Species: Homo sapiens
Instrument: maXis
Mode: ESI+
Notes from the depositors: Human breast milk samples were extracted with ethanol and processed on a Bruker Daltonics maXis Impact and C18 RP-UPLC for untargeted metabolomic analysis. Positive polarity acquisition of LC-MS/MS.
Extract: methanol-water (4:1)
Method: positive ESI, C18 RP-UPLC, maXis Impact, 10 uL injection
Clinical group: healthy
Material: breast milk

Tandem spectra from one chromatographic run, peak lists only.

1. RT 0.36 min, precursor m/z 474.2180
m/z                     Relative intensity (%)
86.097                  30
127.036                 4
132.101                 100
133.105                 12
134.045                 4
145.050                 5
163.060                 5

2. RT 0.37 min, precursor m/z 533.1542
m/z                     Relative intensity (%)
97.028                  3
167.030                 3
182.033                 21
191.038                 36
200.044                 22
209.052                 3
219.013                 3
251.058                 5
261.028                 5
263.059                 24
272.065                 47
279.038                 14
281.070                 22
321.049                 16
323.076                 5
332.086                 6
344.087                 14
353.090                 36
362.096                 100
363.053                 4
363.094                 11
381.068                 5

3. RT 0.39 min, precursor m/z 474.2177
m/z                     Relative intensity (%)
86.097                  36
97.027                  4
132.076                 5
132.102                 100
133.106                 11
134.043                 4
145.050                 10
163.061                 9

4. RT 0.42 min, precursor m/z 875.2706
m/z                     Relative intensity (%)
353.091                 3
362.096                 100
363.098                 7
533.152                 10
533.657                 5

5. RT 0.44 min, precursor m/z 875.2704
m/z                     Relative intensity (%)
353.090                 6
362.096                 100
363.099                 8
533.152                 11
533.654                 4

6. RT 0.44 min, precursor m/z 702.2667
m/z                     Relative intensity (%)
127.039                 3
145.049                 12
163.059                 41
164.064                 3
272.065                 9
281.069                 6
325.112                 18
343.122                 3
353.091                 12
362.096                 100
363.097                 8
365.105                 10

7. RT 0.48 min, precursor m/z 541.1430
m/z                     Relative intensity (%)
91.039                  12
127.041                 13
163.058                 16
174.972                 12
190.019                 8
198.968                 11
215.044                 6
216.976                 12
229.982                 7
232.993                 7
259.002                 8
276.999                 100
278.000                 17
278.999                 9
280.052                 11
289.003                 16
289.053                 7
295.010                 23
296.008                 9
319.007                 10
321.050                 9
337.024                 16
349.019                 6
362.094                 10
365.100                 25
379.031                 24
397.038                 24
417.056                 9

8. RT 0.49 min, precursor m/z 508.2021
m/z                     Relative intensity (%)
103.054                 3
120.081                 100
121.084                 6
131.048                 4
145.049                 3
149.058                 4
166.086                 52
167.088                 6
365.105                 10

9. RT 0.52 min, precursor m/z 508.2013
m/z                     Relative intensity (%)
103.052                 3
120.080                 100
121.085                 5
145.048                 4
163.060                 4
166.086                 54
167.086                 4
191.036                 3
365.105                 21

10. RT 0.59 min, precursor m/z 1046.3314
m/z                     Relative intensity (%)
163.058                 5
325.117                 4
343.123                 3
362.098                 100
363.096                 11
365.104                 19
533.155                 42
533.655                 17
534.153                 7
534.669                 3

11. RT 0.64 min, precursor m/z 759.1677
m/z                     Relative intensity (%)
158.997                 4
168.062                 4
195.018                 4
255.025                 5
261.028                 14
279.040                 27
281.042                 5
283.024                 4
321.052                 62
324.044                 4
332.050                 4
344.992                 4
361.678                 4
365.104                 15
382.090                 6
393.064                 5
416.113                 4
417.046                 8
419.044                 6
435.060                 46
436.059                 11
437.060                 10
483.102                 100
484.090                 4
513.124                 6
543.129                 9
603.143                 40
619.125                 5

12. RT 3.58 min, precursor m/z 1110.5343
m/z                     Relative intensity (%)
167.043                 7
183.151                 17
189.128                 12
191.117                 7
211.141                 28
286.174                 100
287.177                 11
385.252                 11
387.204                 8
399.674                 7
456.300                 8
496.256                 6
601.080                 8
926.744                 6
962.450                 6
966.433                 7
981.684                 9
983.549                 6
986.192                 7
1004.981                7
1009.729                10
1014.463                13
1039.235                9
1039.496                8
1039.758                10
1063.758                10
1082.834                7
1110.520                7

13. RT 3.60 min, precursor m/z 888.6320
m/z                     Relative intensity (%)
120.078                 14
121.082                 8
129.071                 4
129.103                 12
183.148                 29
189.121                 13
190.151                 5
191.115                 8
192.119                 5
211.145                 33
212.148                 6
219.114                 10
240.135                 6
252.134                 4
286.175                 100
287.180                 17
288.191                 4
348.147                 6
472.215                 4
477.210                 9
554.969                 4
635.285                 5
676.340                 5
692.254                 4
696.649                 6
874.052                 7
875.075                 4
877.460                 4

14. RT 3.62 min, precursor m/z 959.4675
m/z                     Relative intensity (%)
183.148                 23
189.124                 5
211.143                 25
284.159                 3
286.175                 100
287.179                 14
288.180                 3
385.244                 4
858.397                 7
858.910                 4
859.408                 4

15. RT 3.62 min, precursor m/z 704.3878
m/z                     Relative intensity (%)
110.072                 16
169.132                 15
183.148                 51
205.118                 18
211.145                 19
230.114                 15
252.102                 11
266.127                 54
267.123                 12
280.166                 31
283.188                 16
294.180                 10
308.182                 17
320.161                 13
334.181                 20
361.197                 23
365.203                 24
379.212                 59
380.221                 13
415.256                 12
420.226                 26
448.236                 14
457.730                 11
514.274                 18
542.273                 100
615.360                 14
644.003                 14
701.408                 11

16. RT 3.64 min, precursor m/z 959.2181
m/z                     Relative intensity (%)
143.116                 4
171.114                 6
183.149                 25
184.148                 8
189.120                 6
211.142                 23
286.175                 100
287.179                 17
288.174                 3
385.242                 7
715.657                 5
858.405                 6
858.890                 3
858.925                 4
859.394                 3

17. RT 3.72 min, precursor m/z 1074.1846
m/z                     Relative intensity (%)
101.073                 3
183.148                 12
189.118                 5
211.144                 25
212.147                 4
286.176                 100
287.180                 21
385.241                 5
386.247                 4
686.410                 4
769.043                 4
812.387                 4
816.895                 3
839.833                 4
845.394                 4
869.095                 3
881.888                 6
896.052                 4
902.060                 4
940.125                 4
940.440                 4
946.104                 12
946.436                 5
979.138                 11
979.461                 7
979.806                 5
980.136                 4
1011.466                5

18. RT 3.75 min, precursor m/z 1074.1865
m/z                     Relative intensity (%)
132.995                 4
183.149                 28
189.118                 7
195.094                 3
197.124                 4
211.142                 18
229.119                 3
230.055                 4
252.152                 3
284.161                 5
286.175                 100
287.177                 16
385.245                 11
386.239                 6
419.940                 5
621.759                 3
635.771                 4
812.378                 3
887.434                 3
896.414                 6
897.027                 4
902.401                 6
932.847                 3
939.747                 5
943.765                 3
978.778                 3
979.132                 5
990.490                 4

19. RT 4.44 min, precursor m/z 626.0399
m/z                     Relative intensity (%)
414.988                 3
478.000                 3
478.995                 7
540.011                 7
541.010                 11
542.010                 4
559.021                 7
622.028                 14
623.031                 100
624.034                 25

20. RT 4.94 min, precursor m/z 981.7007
m/z                     Relative intensity (%)
110.072                 24
126.052                 14
129.102                 15
138.052                 14
169.132                 14
183.149                 72
197.129                 12
198.123                 21
211.143                 38
226.120                 100
227.120                 17
233.131                 17
240.100                 17
257.124                 15
309.154                 18
323.168                 22
325.188                 13
327.164                 14
354.179                 29
367.238                 12
436.256                 13
453.245                 15
470.249                 15
581.289                 16
624.376                 28
698.332                 14
862.475                 15
905.500                 13

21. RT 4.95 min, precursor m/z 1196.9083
m/z                     Relative intensity (%)
183.148                 28
198.123                 25
211.142                 39
217.132                 22
226.118                 100
226.152                 17
227.121                 16
228.126                 19
268.170                 16
309.152                 13
323.168                 14
340.165                 16
345.177                 13
354.175                 15
367.232                 24
410.235                 29
436.254                 27
437.251                 17
470.247                 20
511.287                 23
512.296                 14
578.302                 17
598.307                 14
624.374                 24
625.376                 13
687.378                 13
776.458                 13
889.539                 20

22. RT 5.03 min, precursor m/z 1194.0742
m/z                     Relative intensity (%)
110.068                 20
115.084                 25
120.078                 17
129.103                 25
169.131                 27
183.148                 45
211.144                 30
212.146                 17
226.119                 100
245.133                 17
268.162                 21
282.182                 19
323.165                 21
327.166                 19
344.197                 16
359.217                 15
422.239                 19
436.253                 54
448.230                 23
453.239                 17
468.206                 17
473.244                 20
480.317                 18
598.297                 20
624.365                 32
699.334                 17
727.912                 18
1143.642                19

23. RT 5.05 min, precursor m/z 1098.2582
m/z                     Relative intensity (%)
101.073                 18
115.087                 16
183.149                 60
198.123                 31
211.144                 77
226.119                 100
226.154                 21
227.118                 21
323.173                 21
325.186                 18
327.166                 25
354.177                 31
436.255                 39
440.248                 15
453.244                 31
507.228                 20
511.287                 28
527.314                 32
572.333                 15
598.296                 19
624.370                 37
697.371                 17
698.381                 15
862.478                 19
946.532                 16
1033.534                17
1060.602                16
1060.945                16

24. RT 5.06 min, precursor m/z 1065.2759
m/z                     Relative intensity (%)
110.070                 14
183.150                 67
184.152                 19
197.132                 22
204.087                 17
211.143                 53
226.119                 100
309.149                 17
323.171                 41
324.223                 22
327.169                 16
339.200                 15
354.176                 19
355.180                 18
408.263                 19
436.258                 48
437.255                 16
453.241                 20
511.282                 18
519.263                 15
533.313                 15
598.302                 25
624.372                 25
640.373                 28
873.552                 14
946.521                 16
1059.609                19
1060.626                20

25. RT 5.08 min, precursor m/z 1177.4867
m/z                     Relative intensity (%)
129.101                 33
183.148                 52
197.125                 17
198.122                 29
201.118                 18
211.142                 22
226.118                 100
309.155                 22
323.179                 29
325.187                 18
327.167                 32
341.180                 50
354.183                 18
367.232                 22
408.263                 23
426.238                 21
436.254                 58
448.236                 23
473.246                 18
511.296                 22
598.312                 28
624.374                 22
946.535                 31
1059.608                19
1173.351                27
1173.511                28
1173.549                26
1173.610                31

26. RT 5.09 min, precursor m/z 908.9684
m/z                     Relative intensity (%)
110.072                 9
115.085                 9
120.082                 11
169.097                 8
169.132                 16
183.147                 42
197.130                 9
198.124                 24
211.143                 29
212.146                 9
217.134                 9
226.118                 100
226.153                 12
227.122                 8
233.128                 12
268.163                 8
323.169                 14
324.225                 10
325.187                 11
327.172                 8
339.204                 8
354.178                 12
355.184                 8
436.252                 14
453.246                 10
465.211                 8
487.270                 8
624.369                 9

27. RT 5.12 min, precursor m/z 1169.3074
m/z                     Relative intensity (%)
129.102                 52
136.075                 18
155.115                 17
183.148                 71
198.122                 27
211.142                 31
226.117                 100
282.185                 18
309.155                 19
323.172                 50
327.169                 24
339.202                 22
388.163                 25
408.253                 32
436.256                 53
452.285                 18
453.241                 18
470.251                 25
507.227                 18
511.284                 24
578.276                 20
598.302                 35
624.365                 23
784.946                 20
1016.081                19
1059.646                28
1061.618                18
1143.653                24

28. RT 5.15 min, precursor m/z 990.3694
m/z                     Relative intensity (%)
169.132                 22
181.097                 16
183.149                 52
197.128                 14
198.123                 16
211.143                 49
217.136                 19
226.118                 100
226.152                 16
260.107                 18
323.169                 34
339.203                 14
354.177                 23
388.162                 14
408.228                 15
408.258                 13
410.237                 15
436.256                 18
453.247                 18
507.222                 17
511.283                 25
565.308                 15
598.298                 14
604.834                 15
624.368                 20
640.880                 15
697.365                 20
889.544                 14

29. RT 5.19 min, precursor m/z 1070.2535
m/z                     Relative intensity (%)
169.133                 30
183.150                 43
197.130                 24
198.123                 26
211.144                 49
212.139                 23
226.118                 100
226.154                 30
227.120                 20
257.125                 21
294.181                 19
311.171                 20
323.167                 31
327.166                 48
339.200                 29
354.176                 21
398.242                 19
436.249                 46
453.241                 32
507.219                 20
511.289                 26
512.289                 23
533.315                 24
598.301                 28
624.365                 39
697.372                 18
905.490                 18
946.532                 19

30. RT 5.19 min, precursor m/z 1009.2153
m/z                     Relative intensity (%)
110.072                 29
115.083                 25
130.064                 19
183.150                 48
197.128                 29
198.124                 31
211.142                 36
217.132                 20
226.118                 100
227.104                 24
243.144                 23
252.109                 20
261.118                 20
308.197                 19
323.174                 40
327.168                 36
354.179                 44
396.217                 21
422.240                 19
426.234                 21
436.254                 32
448.230                 21
507.227                 25
572.328                 18
624.371                 36
862.469                 21
905.501                 23
946.512                 21

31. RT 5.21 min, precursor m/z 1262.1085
m/z                     Relative intensity (%)
110.071                 16
155.115                 16
169.130                 16
183.147                 23
197.129                 22
203.120                 20
211.143                 26
212.146                 15
226.117                 100
226.150                 12
227.123                 12
231.117                 23
233.130                 12
309.151                 12
323.172                 22
327.166                 17
328.167                 16
334.190                 15
340.190                 12
354.174                 18
436.261                 39
437.262                 15
511.290                 17
624.371                 21
697.368                 18
862.477                 13
1059.608                19
1143.642                15

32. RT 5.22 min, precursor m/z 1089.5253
m/z                     Relative intensity (%)
183.148                 42
184.152                 14
185.091                 14
198.122                 17
211.144                 35
226.118                 100
226.150                 18
268.127                 24
286.139                 34
323.172                 20
327.170                 15
339.202                 12
353.213                 14
354.172                 14
371.224                 14
381.211                 31
396.224                 13
399.222                 33
436.256                 32
453.242                 19
507.221                 22
511.290                 20
572.326                 13
598.300                 15
624.371                 27
697.368                 15
862.480                 15
1059.625                19

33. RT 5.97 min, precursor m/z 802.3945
m/z                     Relative intensity (%)
94.067                  7
108.045                 7
121.100                 13
134.058                 7
140.070                 20
152.069                 9
169.072                 6
170.081                 11
184.072                 12
188.089                 25
220.038                 10
262.125                 7
294.077                 11
319.260                 8
337.275                 100
338.273                 21
424.378                 6
532.039                 6
538.293                 16
539.291                 9
556.303                 82
557.306                 25
557.370                 7
586.311                 17
605.306                 7
622.029                 13
661.513                 7
784.384                 6

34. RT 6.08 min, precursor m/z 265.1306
m/z                     Relative intensity (%)
141.061                 3
147.000                 3
165.016                 2
187.077                 2
211.099                 31
212.106                 3
215.073                 2
229.111                 31
230.116                 6
231.016                 2
247.122                 68
247.192                 4
247.277                 2
248.124                 6
265.130                 100

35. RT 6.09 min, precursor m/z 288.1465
m/z                     Relative intensity (%)
119.033                 4
209.087                 4
211.101                 16
213.902                 3
229.109                 19
230.115                 5
247.121                 69
248.125                 5
265.131                 100
266.137                 18
267.133                 5
269.123                 3
281.103                 4
283.143                 11

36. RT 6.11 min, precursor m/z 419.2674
m/z                     Relative intensity (%)
211.099                 16
229.110                 17
247.120                 53
248.127                 6
265.131                 100
266.135                 11
283.142                 12

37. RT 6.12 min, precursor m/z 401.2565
m/z                     Relative intensity (%)
211.099                 10
229.110                 15
247.121                 58
249.154                 8
265.131                 100
266.135                 11
283.142                 13

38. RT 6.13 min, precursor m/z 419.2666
m/z                     Relative intensity (%)
211.100                 13
229.112                 21
230.112                 4
247.121                 69
248.121                 4
265.132                 100
266.137                 9
283.144                 14
401.255                 3

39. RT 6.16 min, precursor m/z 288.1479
m/z                     Relative intensity (%)
122.061                 4
133.081                 5
136.053                 6
156.988                 4
158.984                 6
181.054                 6
188.974                 6
203.061                 5
211.100                 10
213.904                 4
229.110                 29
247.079                 5
247.123                 66
248.124                 8
265.133                 100
266.133                 22
269.100                 5
270.155                 5
283.138                 6
283.184                 5

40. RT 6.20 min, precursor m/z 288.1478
m/z                     Relative intensity (%)
86.953                  7
95.086                  6
97.036                  5
116.003                 6
129.044                 5
135.005                 5
146.996                 6
167.067                 5
170.093                 5
184.041                 4
191.947                 4
195.121                 7
199.127                 5
211.102                 16
213.941                 7
215.091                 5
215.134                 4
220.048                 4
229.107                 30
233.076                 5
244.078                 5
247.123                 64
249.152                 9
265.130                 100
266.134                 15
267.128                 10
283.136                 11
286.146                 7

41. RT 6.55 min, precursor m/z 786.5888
m/z                     Relative intensity (%)
86.097                  4
104.107                 5
125.000                 5
177.173                 4
183.035                 5
184.073                 100
185.077                 10
216.998                 5
236.185                 4
288.012                 4
293.183                 5
305.057                 4
327.163                 4
330.251                 4
331.177                 4
385.041                 5
390.928                 4
436.490                 4
572.826                 4
595.140                 4
602.501                 4
603.544                 15
604.541                 5
606.998                 5
622.956                 5
629.041                 5
717.016                 4
723.415                 4

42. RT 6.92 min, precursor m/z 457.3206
m/z                     Relative intensity (%)
239.132                 12
257.142                 19
258.146                 5
275.152                 100
276.156                 14
277.184                 4
293.164                 35
294.167                 6
311.179                 3

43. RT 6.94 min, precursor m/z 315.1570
m/z                     Relative intensity (%)
148.960                 3
149.061                 6
174.987                 3
179.052                 5
235.072                 4
239.129                 21
253.081                 3
257.145                 20
269.083                 6
271.099                 5
272.105                 3
275.153                 100
276.156                 8
291.126                 7
293.161                 40
294.160                 3
311.169                 6

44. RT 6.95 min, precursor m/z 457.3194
m/z                     Relative intensity (%)
239.131                 12
257.142                 23
275.152                 100
276.156                 13
277.185                 7
293.163                 43
294.167                 5
311.173                 6

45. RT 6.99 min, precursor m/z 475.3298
m/z                     Relative intensity (%)
239.133                 11
257.142                 26
258.142                 4
275.153                 100
276.157                 14
293.163                 45
294.165                 6
311.178                 4

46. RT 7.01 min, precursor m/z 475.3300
m/z                     Relative intensity (%)
143.000                 3
239.133                 10
257.141                 17
275.153                 100
276.153                 9
293.162                 50
294.165                 6
311.174                 10

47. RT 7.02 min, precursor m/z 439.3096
m/z                     Relative intensity (%)
239.130                 19
257.141                 23
275.152                 100
276.154                 10
293.163                 51
294.162                 8
311.175                 5

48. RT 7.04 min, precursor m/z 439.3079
m/z                     Relative intensity (%)
103.009                 3
120.085                 4
179.058                 4
182.063                 4
207.055                 3
214.990                 3
239.129                 19
240.142                 5
245.141                 4
257.140                 28
275.152                 100
276.154                 23
277.150                 6
293.161                 55
294.168                 7
307.121                 3
311.166                 4
437.139                 3
437.191                 3

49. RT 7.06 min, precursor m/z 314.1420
m/z                     Relative intensity (%)
105.034                 7
109.102                 4
125.095                 5
138.990                 4
140.069                 5
143.966                 4
149.063                 17
168.091                 4
197.010                 4
205.068                 6
206.072                 4
225.041                 4
234.075                 5
235.071                 4
239.134                 23
241.161                 4
250.083                 4
255.120                 6
257.141                 28
257.278                 5
271.100                 8
275.152                 100
276.157                 7
291.126                 6
293.161                 45
294.164                 7
309.101                 4
311.173                 10

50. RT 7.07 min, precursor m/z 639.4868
m/z                     Relative intensity (%)
120.963                 4
149.017                 6
229.083                 4
239.129                 11
257.142                 16
263.027                 5
275.153                 100
275.235                 5
276.152                 28
277.175                 5
292.109                 6
293.164                 59
294.167                 6
311.173                 5
312.192                 6
313.178                 5
328.091                 5
331.218                 5
335.218                 5
382.297                 5
399.927                 5
413.303                 5
449.655                 5
457.320                 15
475.319                 12
561.385                 5
612.536                 5
637.196                 5

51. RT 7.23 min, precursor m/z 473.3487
m/z                     Relative intensity (%)
95.085                  5
109.103                 6
112.029                 13
131.001                 15
149.015                 22
167.021                 42
211.206                 4
217.127                 39
223.050                 72
224.054                 4
226.122                 5
267.161                 22
268.167                 6
271.156                 4
285.175                 34
285.243                 9
286.181                 6
303.184                 100
304.186                 10
321.166                 6
321.196                 13
322.224                 43
322.727                 16
359.209                 49
360.214                 12
377.219                 38
378.221                 7
473.343                 13
